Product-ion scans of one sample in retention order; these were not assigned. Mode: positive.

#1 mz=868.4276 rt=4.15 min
<productMz>850.456 851.442 852.492 866.452 850.674 868.424 851.630 722.377 723.319</productMz>
<h>100 42 16 8 8 5 5 5 4</h>

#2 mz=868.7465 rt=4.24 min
<productMz>850.466 851.435 852.465 853.440</productMz>
<h>100 53 13 5</h>

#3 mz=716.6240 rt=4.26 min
<productMz>698.353 570.164 571.194 699.548 372.024 408.025 570.406 348.928 552.002 680.741 210.972 409.110 390.077 413.962 669.651 485.991 251.062 656.960</productMz>
<h>100 73 45 42 26 20 20 18 17 16 16 13 11 11 11 11 11 10</h>

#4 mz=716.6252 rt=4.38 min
<productMz>383.844 353.911 425.950 672.962 699.125 408.026 570.181 698.339 698.060 354.939 596.085 425.749 313.867 618.241 342.959 323.897 390.209 681.306</productMz>
<h>100 74 65 58 51 47 46 41 41 41 39 39 38 37 36 34 33 32</h>

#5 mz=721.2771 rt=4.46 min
<productMz>576.252 704.377 574.285 705.377 577.273 414.122 412.114 575.308 394.120 396.129 413.164 380.103 382.073</productMz>
<h>100 68 55 37 31 30 25 21 8 7 6 5 4</h>

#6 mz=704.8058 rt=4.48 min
<productMz>558.220 559.247 396.153 397.141 560.321 378.176 379.130</productMz>
<h>100 50 38 14 11 8 5</h>

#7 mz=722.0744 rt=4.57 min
<productMz>576.264 414.135 577.262 720.319 578.225 415.166 704.366 396.201 574.353 705.355</productMz>
<h>100 36 35 14 8 8 5 5 4 4</h>

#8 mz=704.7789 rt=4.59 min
<productMz>558.270 559.283 385.927 396.100 399.954 686.162 687.202 339.804 685.227 397.050 671.084 560.213 684.557 689.053 400.867 669.147 339.053 350.053</productMz>
<h>100 91 61 39 37 27 22 21 21 21 17 16 16 12 12 10 10 9</h>

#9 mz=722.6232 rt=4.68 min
<productMz>576.251 414.127 577.230 704.367 578.214 378.091 398.082 705.272 380.145 415.138 396.102 416.119 379.183 399.156 705.435 579.301 706.337 417.163</productMz>
<h>100 43 42 42 29 28 22 17 13 12 11 8 7 7 7 5 4 4</h>

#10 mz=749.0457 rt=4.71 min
<productMz>385.955 378.085 703.960 731.135 712.135 566.992 729.228 732.264 385.744 729.835 354.024 719.364 649.023 730.196 454.124 664.272 470.050 526.741</productMz>
<h>100 46 38 34 34 30 30 29 29 27 26 24 22 22 20 18 18 17</h>

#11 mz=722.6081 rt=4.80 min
<productMz>576.237 704.365 414.088 577.330 378.059 396.122 705.410 385.943 415.080 706.436 578.270 578.960 703.174 380.074 576.502 379.029 358.038 485.804</productMz>
<h>100 45 44 41 16 15 14 14 13 10 9 8 7 6 6 6 5 4</h>

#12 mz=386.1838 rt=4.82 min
<productMz>340.900 217.953 190.916 341.924 368.982 216.836 312.957 367.851 277.116 365.897 295.991 218.129 219.013 163.928 323.990 313.834 322.897 211.771</productMz>
<h>100 63 60 58 54 41 35 34 29 24 18 15 15 13 12 11 10 10</h>

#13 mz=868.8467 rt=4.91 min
<productMz>706.450 722.436 707.406 398.181 723.397 399.170 708.402 724.372 380.137 560.298 709.313</productMz>
<h>100 81 70 69 61 30 20 16 6 4 3</h>

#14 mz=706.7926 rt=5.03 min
<productMz>560.269 398.169 561.275 562.320 399.207 559.256 380.066</productMz>
<h>100 41 37 12 11 4 3</h>

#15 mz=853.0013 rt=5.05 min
<productMz>706.413 707.382 398.135 708.331 399.106 708.547 707.578 706.674 560.194 709.388</productMz>
<h>100 73 37 17 12 10 7 5 4 3</h>

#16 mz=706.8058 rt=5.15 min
<productMz>560.256 561.273 398.162 562.255 399.096 380.151 704.416</productMz>
<h>100 39 36 11 7 6 3</h>

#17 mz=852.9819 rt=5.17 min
<productMz>706.433 707.424 398.153 708.388 850.523 399.129 850.759 705.415</productMz>
<h>100 69 24 22 11 8 6 3</h>

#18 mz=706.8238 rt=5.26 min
<productMz>560.281 561.287 398.127 399.140 562.294 380.110 704.366</productMz>
<h>100 48 45 12 10 7 5</h>

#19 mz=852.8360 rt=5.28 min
<productMz>706.411 707.401 398.126 850.517 708.343 399.150 380.175 709.404 423.976 435.966 850.650 708.496</productMz>
<h>100 70 21 20 17 10 5 4 4 3 3 3</h>

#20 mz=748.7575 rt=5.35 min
<productMz>560.287 588.265 688.359 398.146 589.240 689.347 561.273 399.174 602.232 426.142 603.261 380.164 562.284 690.327 427.138 590.260 469.927 602.453</productMz>
<h>100 98 87 61 50 48 34 34 25 20 16 14 12 9 8 8 7 6</h>

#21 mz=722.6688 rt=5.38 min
<productMz>720.424 575.290 574.292 704.363 413.176 705.375 576.307 412.155</productMz>
<h>100 25 13 12 9 7 7 5</h>

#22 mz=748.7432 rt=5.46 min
<productMz>385.960 588.243 560.251 688.332 561.252 589.243 689.360 398.136 426.114 602.312 380.152 469.944 603.255 399.073 590.255 604.202 386.928 383.927</productMz>
<h>100 39 30 27 16 14 12 9 7 6 6 5 4 4 4 4 3 3</h>

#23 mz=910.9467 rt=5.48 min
<productMz>764.439 765.433 748.458 749.450 850.499 851.465 398.144 399.167 766.417 750.422 852.425 431.990 892.311 751.380 706.456 487.987 546.965 908.709</productMz>
<h>100 96 87 79 50 44 40 26 22 22 19 11 8 8 7 6 5 5</h>

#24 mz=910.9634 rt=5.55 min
<productMz>748.425 749.417 765.433 764.424 851.462 850.496 766.442 750.409 398.152 399.110 852.458 454.072 767.456 380.121 679.204 891.373 893.431 751.425</productMz>
<h>100 73 68 63 39 37 34 30 25 19 18 11 10 8 7 6 6 6</h>

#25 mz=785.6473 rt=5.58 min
<productMz>668.317 767.450 768.393 438.043 555.122 367.020 484.028 767.123 324.982 454.002 253.929 751.342 555.325 669.235 556.156 768.024 456.118 353.920</productMz>
<h>100 54 53 39 33 26 25 24 23 22 22 20 19 18 18 18 16 16</h>

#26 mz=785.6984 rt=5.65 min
<productMz>668.359 767.304 767.115 768.369 736.016 437.950 748.092 766.182 749.224 553.973 555.183 423.972 736.793 467.000 776.341 485.774 484.183 368.021</productMz>
<h>100 95 90 78 75 68 56 52 50 46 44 40 38 37 34 34 33 33</h>

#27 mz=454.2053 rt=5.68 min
<productMz>435.919 437.863 436.920 217.880 351.942 393.008 381.032 421.967 381.838 339.902 417.892 310.867 438.099 237.976 435.399 434.860 334.918 433.975</productMz>
<h>100 24 22 17 13 12 11 8 7 7 7 6 6 6 5 5 5 4</h>

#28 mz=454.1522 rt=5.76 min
<productMz>435.942 380.986 436.899 411.014 392.905 381.923 324.984 437.982</productMz>
<h>100 27 21 11 7 7 5 4</h>

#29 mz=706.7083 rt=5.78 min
<productMz>560.248 561.251 398.155 689.172 399.224 366.069 687.903 687.150 562.247</productMz>
<h>100 48 31 6 6 5 4 4 3</h>

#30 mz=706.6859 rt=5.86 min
<productMz>560.268 561.279 398.114 399.142 562.213 399.892 687.218 622.242 589.138 243.127 689.011 688.177 398.774 307.989 368.892 428.014 690.041 563.208</productMz>
<h>100 49 41 11 10 5 5 5 4 4 4 4 4 4 4 3 3 3</h>

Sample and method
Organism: Fungi
Acquired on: amaZon X
Preparation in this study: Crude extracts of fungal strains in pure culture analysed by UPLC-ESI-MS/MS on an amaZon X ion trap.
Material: crude extract of pure fungal culture
Method: UPLC-ESI-MS/MS, amaZon X
Setting: root endosphere isolate
Dataset: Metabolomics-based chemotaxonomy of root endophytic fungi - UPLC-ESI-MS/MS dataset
